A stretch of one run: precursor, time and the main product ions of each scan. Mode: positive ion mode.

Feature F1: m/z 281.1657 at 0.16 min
over 20%: 151.0275,150.0256,149.0228,281.1651
5 to 20%: 207.0904,206.0889
up to 5%: 121.0292,205.0861,123.0350,122.0319

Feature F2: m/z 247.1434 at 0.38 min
over 20%: 112.8959,114.8930
5 to 20%: 104.9923,186.9937,82.9464
up to 5%: 164.9488,96.9216,188.0660,247.1443,164.9933,146.0600

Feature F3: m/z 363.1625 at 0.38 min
over 20%: 280.8981,116.8898,114.8919,112.8954,264.7553,166.9488,264.9244,136.9397
5 to 20%: 265.0374,281.0110,288.8006,262.9235,198.9541,222.9888

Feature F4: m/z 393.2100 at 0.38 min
over 20%: 294.8724,114.8922,112.8955
5 to 20%: 292.8755,136.9386,212.9711
up to 5%: 310.8456,212.8702,252.8546,138.9359,295.8744,276.9033,234.9150

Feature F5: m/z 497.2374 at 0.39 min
over 20%: 497.2372,136.9396,316.9203,218.9428,234.9169,398.9238,300.9462
5 to 20%: 332.8931,414.8951
up to 5%: 317.9244

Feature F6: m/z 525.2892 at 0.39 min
over 20%: 278.9000,442.9062,114.8928,112.8952,292.8786,262.9272,270.8293,136.9401,300.9481,426.7657,268.8322
5 to 20%: 426.9373,294.8745,360.9672

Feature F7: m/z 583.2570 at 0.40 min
over 20%: 583.2566
5 to 20%: 297.1236,292.8762,484.9228,136.9396
up to 5%: 318.9188,299.1386,138.9373,218.9425,316.9193,112.8958,482.9201,220.9411,320.9201

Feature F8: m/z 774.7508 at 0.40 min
over 20%: 594.8752,316.9202,496.9003,578.9023,676.8810,480.9262,414.8969,398.9248,218.9425,234.9165,300.9458,332.8924
5 to 20%: 136.9396,512.8779

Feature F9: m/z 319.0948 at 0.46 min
over 20%: 319.0984,138.9381,136.9398
5 to 20%: 220.9406,236.9151,218.9432
up to 5%: 274.9095,94.9308,160.9021,176.8739,234.9155,220.9037,176.9316,112.8970

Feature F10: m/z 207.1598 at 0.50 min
over 20%: 73.0672,207.1620,131.1083,117.0905,59.0530
5 to 20%: 189.1606,120.0846,165.1019,149.1254,189.1276,149.0952
up to 5%: 69.0699,190.0867,189.1441

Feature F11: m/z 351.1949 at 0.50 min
over 20%: 269.0000,112.8949,186.9912,269.1201,252.8621,268.8270,104.9943,269.1402,136.9393,291.1440,269.0383
5 to 20%: 253.1775,59.0644,269.0707

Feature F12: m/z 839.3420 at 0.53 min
over 20%: 453.1672,425.1363
5 to 20%: 839.3398

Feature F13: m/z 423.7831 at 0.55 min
over 20%: 407.2838,347.0187,343.2715,346.0259,371.2630,221.1584,407.3236,389.2661,415.2596
5 to 20%: 340.1285,335.2291,135.1161,379.9271,342.1553

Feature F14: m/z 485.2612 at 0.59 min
over 20%: 485.2638,71.0615
up to 5%: 425.1370,431.3384,468.3594,432.3229,283.1725,450.3063,427.1378,284.1834,450.3525,425.1136,365.0963,284.1770

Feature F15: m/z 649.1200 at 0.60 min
over 20%: 453.1679
5 to 20%: 649.1216
up to 5%: 551.1359

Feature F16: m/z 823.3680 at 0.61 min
over 20%: 437.1935,823.3670,409.1624
5 to 20%: 453.1695

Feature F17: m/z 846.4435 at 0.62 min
over 20%: 415.2109,432.2374,846.4420
5 to 20%: 119.0855,281.1384
up to 5%: 135.0802,397.2019,295.1176

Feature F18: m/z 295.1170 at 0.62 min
over 20%: 133.0645,277.2165
5 to 20%: 249.2251,136.9400,149.0201,105.0681,112.8979,151.0728,222.1198,97.0280,79.0522,205.0901,277.1449
up to 5%: 277.1006

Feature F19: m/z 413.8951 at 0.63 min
over 20%: 397.1986,354.0235,119.0863,263.0955,88.1103,323.1835,209.0842,133.0636,341.1891,227.1148,397.2830,397.3533
5 to 20%: 397.2478,379.2361

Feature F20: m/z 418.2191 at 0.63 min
over 20%: 418.2179,119.0850,120.0880
5 to 20%: 121.0921
up to 5%: 135.0778,401.1970,284.1471,136.0839,383.2750,105.0700,265.1071,298.1171,137.0839,249.1085

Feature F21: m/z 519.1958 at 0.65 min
over 20%: 437.1929
5 to 20%: 519.1970
up to 5%: 459.1763

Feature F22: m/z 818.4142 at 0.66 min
over 20%: 415.2108,432.2366,818.4144,387.1850
5 to 20%: 404.2069,119.0852,281.1385

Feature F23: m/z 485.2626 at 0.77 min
over 20%: 485.2663,71.0613
5 to 20%: 467.3712
up to 5%: 432.3578,450.3652,441.3280,449.3712,468.3705,414.3496,431.3406,449.3429,279.2284,425.1779,413.3153

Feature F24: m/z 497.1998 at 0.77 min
over 20%: 497.1987,437.1940
5 to 20%: 363.1305,229.0580
up to 5%: 438.2010,439.2009,155.0172,143.0225,303.1126,218.9471,157.0383,462.3321

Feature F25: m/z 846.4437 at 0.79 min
over 20%: 415.2114,432.2383
5 to 20%: 846.4437,119.0852,281.1385
up to 5%: 135.0798,397.1985

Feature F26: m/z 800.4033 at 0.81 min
over 20%: 415.2118,369.1840,386.2084,432.2383,800.4044
5 to 20%: 119.0843,313.1172,281.1356
up to 5%: 449.1557,397.2114,135.0806,437.2027,454.1800

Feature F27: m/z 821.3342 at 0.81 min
over 20%: 453.1667,437.1929
5 to 20%: 407.1813,407.1404
up to 5%: 435.1607

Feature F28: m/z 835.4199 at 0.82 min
over 20%: 421.2183,835.4086,437.1932
5 to 20%: 420.1910,453.1668
up to 5%: 467.1796,287.1472,421.1495,419.1817

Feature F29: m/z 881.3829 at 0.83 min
over 20%: 467.1835,453.1681,881.3847

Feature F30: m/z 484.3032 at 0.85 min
over 20%: 484.3040,431.3514,88.1123,467.3749,449.3638
5 to 20%: 403.3585,413.3423
up to 5%: 389.3334,395.3342,333.2765,279.2369,371.3268,385.3534,88.0764

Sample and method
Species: Homo sapiens
Study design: Plasma from patients in an intensive weight management clinic was profiled by untargeted metabolomics. Patients differed in glycemic status (normoglycemic, pre-diabetic, diabetic) and in the presence of neuropathy. The design supports comparing these groups.
Run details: material: plasma; method: reversed-phase LC-MS QTOF positive mode; neuropathy: Neuropathy; clinical group: Diabetic
Project: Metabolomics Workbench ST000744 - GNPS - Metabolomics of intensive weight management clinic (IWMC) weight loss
